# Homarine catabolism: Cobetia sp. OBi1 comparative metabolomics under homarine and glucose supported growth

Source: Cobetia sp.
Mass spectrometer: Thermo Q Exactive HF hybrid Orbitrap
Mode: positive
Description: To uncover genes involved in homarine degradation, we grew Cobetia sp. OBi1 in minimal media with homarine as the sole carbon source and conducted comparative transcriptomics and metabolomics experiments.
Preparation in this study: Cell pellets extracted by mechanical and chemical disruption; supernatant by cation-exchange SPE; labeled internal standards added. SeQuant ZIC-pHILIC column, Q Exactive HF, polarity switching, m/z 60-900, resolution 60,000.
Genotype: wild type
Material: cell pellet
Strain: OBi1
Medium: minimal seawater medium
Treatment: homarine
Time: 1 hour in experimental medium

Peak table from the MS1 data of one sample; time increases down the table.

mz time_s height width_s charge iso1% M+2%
324.846 148 9.0e3 30 - - -
92.071 148 8.6e3 40 - - -
322.848 148 8.6e3 21 - - -
334.223 148 8.1e3 7 - - -
103.956 149 3.1e4 239 - - -
329.280 149 2.2e4 221 - - -
423.183 149 1.5e4 39 - - -
310.926 149 1.2e4 89 - - -
120.091 149 1.0e4 45 - - -
179.064 149 9.6e3 33 - - -
84.045 149 9.2e3 40 - - -
108.058 149 9.2e3 44 - - -
221.898 150 9.3e3 58 - - -
444.868 150 9.1e3 14 - - -
319.055 150 9.1e3 20 - - -
96.056 151 3.5e4 18 - - -
120.056 151 2.6e4 9 - - -
105.954 151 1.6e4 122 - - -
106.066 151 1.5e4 19 - - -
120.081 151 1.2e4 29 - - -
97.051 151 1.1e4 7 - - -
80.948 151 8.3e3 22 - - -
235.081 152 2.0e4 121 - - -
123.081 152 1.8e4 8 - - -
120.066 152 1.6e4 21 - - -
139.076 152 8.4e3 9 - - -
170.970 153 1.1e4 20 - - -
233.112 153 9.7e3 15 - - -
356.938 153 8.2e3 15 - - -
411.990 154 6.9e4 237 - - -
250.942 154 2.0e4 111 - - -
144.081 154 1.1e4 11 - - -
355.103 154 9.6e3 6 - - -
95.050 154 9.2e3 28 - - -
161.092 155 1.4e4 36 - - -
236.917 155 1.2e4 114 - - -
144.066 155 1.0e4 55 - - -
359.055 155 9.2e3 26 - - -
186.186 155 8.9e3 28 - - -
396.110 155 8.7e3 12 - - -
174.186 156 1.0e4 52 - - -
413.988 157 3.5e4 116 - - -
370.963 157 1.8e4 114 - - -
115.051 157 9.9e3 5 - - -
146.060 158 1.7e4 18 - - -
126.128 158 1.1e4 41 - - -
330.265 158 8.9e3 12 - - -
346.223 158 8.1e3 27 - - -
85.040 159 1.1e4 8 - - -
397.974 160 3.0e4 113 - - -
148.073 160 1.1e4 21 - - -
128.144 161 1.1e4 51 - - -
442.869 161 9.3e3 57 - - -
144.081 161 8.4e3 13 - - -
122.060 161 8.2e3 28 - - -
115.069 162 2.7e4 17 - - -
164.007 162 2.6e4 240 - - -
183.169 162 9.9e3 20 - - -
114.128 162 9.4e3 54 - - -
151.092 162 9.1e3 10 - - -
473.959 162 8.6e3 5 - - -
113.060 162 8.4e3 29 - - -
115.076 162 8.2e3 30 - - -
134.097 163 1.1e4 70 - - -
223.977 164 3.4e4 300 - - -
107.071 164 1.1e4 143 - - -
316.321 164 9.3e3 14 - - -
67.042 166 9.1e3 18 - - -
312.910 167 1.2e4 49 - - -
372.962 167 9.4e3 31 - - -
139.076 167 8.1e3 25 - - -
123.080 168 1.7e4 11 - - -
239.945 168 1.1e4 33 - - -
447.347 168 9.7e3 70 - - -
140.986 168 9.3e3 52 - - -
164.137 168 8.4e3 44 - - -
334.223 169 8.6e3 22 - - -
403.026 170 1.5e4 109 - - -
123.117 170 8.4e3 9 - - -
452.395 171 1.1e4 4 - - -
85.040 172 8.7e3 18 - - -
139.988 172 8.3e3 35 - - -
330.264 172 7.8e3 11 - - -
168.096 173 8.9e4 31 - - -
139.098 173 1.3e4 13 - - -
364.234 173 8.5e3 39 - - -
250.094 174 1.0e4 49 - - -
241.004 174 8.0e3 22 - - -
121.102 177 9.5e3 31 - - -
139.095 177 9.5e3 120 - - -
117.139 177 9.4e3 67 - - -
290.196 177 9.0e3 26 - - -
456.027 177 8.1e3 49 - - -
552.872 178 1.4e4 48 - - -
195.088 178 1.3e4 135 - - -
315.159 178 8.7e3 23 - - -
461.273 178 8.5e3 16 - - -
85.068 178 8.1e3 11 - - -
473.265 178 8.0e3 23 - - -
158.097 178 7.9e3 19 - - -
313.997 179 6.5e4 237 - - -
272.970 179 6.3e4 151 - - -
170.093 179 3.8e4 44 - - -
384.359 179 1.0e4 11 - - -
318.192 179 1.0e4 24 - - -
478.865 179 1.0e4 84 - - -
160.153 179 9.0e3 11 - - -
188.128 179 8.2e3 9 - - -
152.949 179 7.9e3 22 - - -
101.116 179 7.8e3 50 - - -
175.039 180 4.8e4 23 - - -
324.846 180 9.9e3 16 - - -
211.108 180 9.6e3 23 - - -
148.097 181 2.0e4 24 - - -
312.229 181 1.1e4 38 - - -
244.191 181 9.0e3 39 - - -
67.042 182 8.3e3 13 - - -
131.076 183 4.8e4 16 - - -
191.013 183 1.1e4 18 - - -
207.018 184 9.0e3 26 - - -
444.868 184 8.0e3 34 - - -
216.067 185 1.7e4 32 - - -
474.894 186 1.6e4 43 - - -
469.939 186 1.2e4 106 - - -
287.105 186 1.2e4 36 - - -
151.087 186 1.0e4 27 - - -
182.191 186 8.4e3 45 - - -
288.944 187 1.5e4 238 - - -
319.055 187 8.0e3 25 - - -
73.077 190 7.4e4 12 - - -
140.082 190 3.7e4 26 - - -
128.082 190 1.9e4 78 - - -
117.066 190 1.8e4 9 - - -
131.082 190 9.0e3 11 - - -
197.104 190 7.9e3 15 - - -
239.150 191 8.8e3 56 - - -
114.067 192 1.6e4 200 - - -
75.064 192 1.1e4 19 - - -
721.507 192 9.2e3 15 - - -
139.087 192 8.0e3 9 - - -
189.124 194 8.2e3 14 - - -
219.098 195 2.8e4 21 - - -
285.098 196 1.0e4 9 - - -
400.245 196 8.4e3 16 - - -
320.207 196 8.2e3 18 - - -
399.972 197 1.5e4 109 - - -
473.958 197 8.4e3 8 - - -
90.056 198 9.5e3 28 - - -
277.086 198 8.5e3 16 - - -
362.218 199 9.9e3 120 - - -
188.128 199 9.5e3 20 - - -
96.056 200 6.5e4 16 - - -
107.061 200 5.2e4 77 - - -
120.056 200 3.9e4 11 - - -
84.056 200 3.0e4 20 - - -
85.052 200 2.5e4 8 - - -
106.066 200 2.4e4 20 - - -
97.051 200 1.6e4 15 - - -
134.097 200 1.5e4 34 - - -
148.112 200 1.5e4 44 - - -
260.151 200 1.2e4 60 - - -
210.059 200 1.2e4 36 - - -
126.078 200 1.2e4 5 - - -
158.097 200 1.1e4 23 - - -
150.078 200 1.1e4 6 - - -
128.144 200 1.0e4 40 - - -
121.076 200 9.5e3 11 - - -
170.078 200 9.3e3 10 - - -
69.045 201 3.7e4 31 - - -
144.081 201 1.6e4 10 - - -
126.128 201 1.2e4 58 - - -
85.040 201 1.0e4 95 - - -
171.186 201 9.2e3 31 - - -
124.112 201 8.5e3 56 - - -
105.070 201 7.8e3 7 - - -
121.040 202 1.5e4 27 - - -
526.432 202 9.4e3 36 - - -
233.112 202 9.0e3 32 - - -
115.076 202 8.9e3 95 - - -
228.123 202 8.0e3 11 - - -
144.928 203 1.1e4 62 - - -
150.092 203 9.9e3 16 - - -
172.153 203 9.9e3 83 - - -
231.134 203 8.7e3 11 - - -
164.107 203 8.4e3 13 - - -
443.032 204 1.2e4 110 - - -
78.956 205 1.2e4 61 - - -
168.066 206 4.5e4 23 - - -
150.055 206 2.4e4 18 - - -
123.081 206 1.8e4 39 - - -
118.062 206 1.2e4 14 - - -
122.060 206 1.1e4 34 - - -
251.985 206 9.6e3 29 - - -
355.103 206 9.1e3 18 - - -
136.022 206 8.2e3 19 - - -
125.079 207 4.2e4 21 - - -
119.061 207 1.2e4 25 - - -
101.116 207 9.4e3 11 - - -
189.095 208 1.4e4 20 - - -
259.075 208 1.1e4 54 - - -
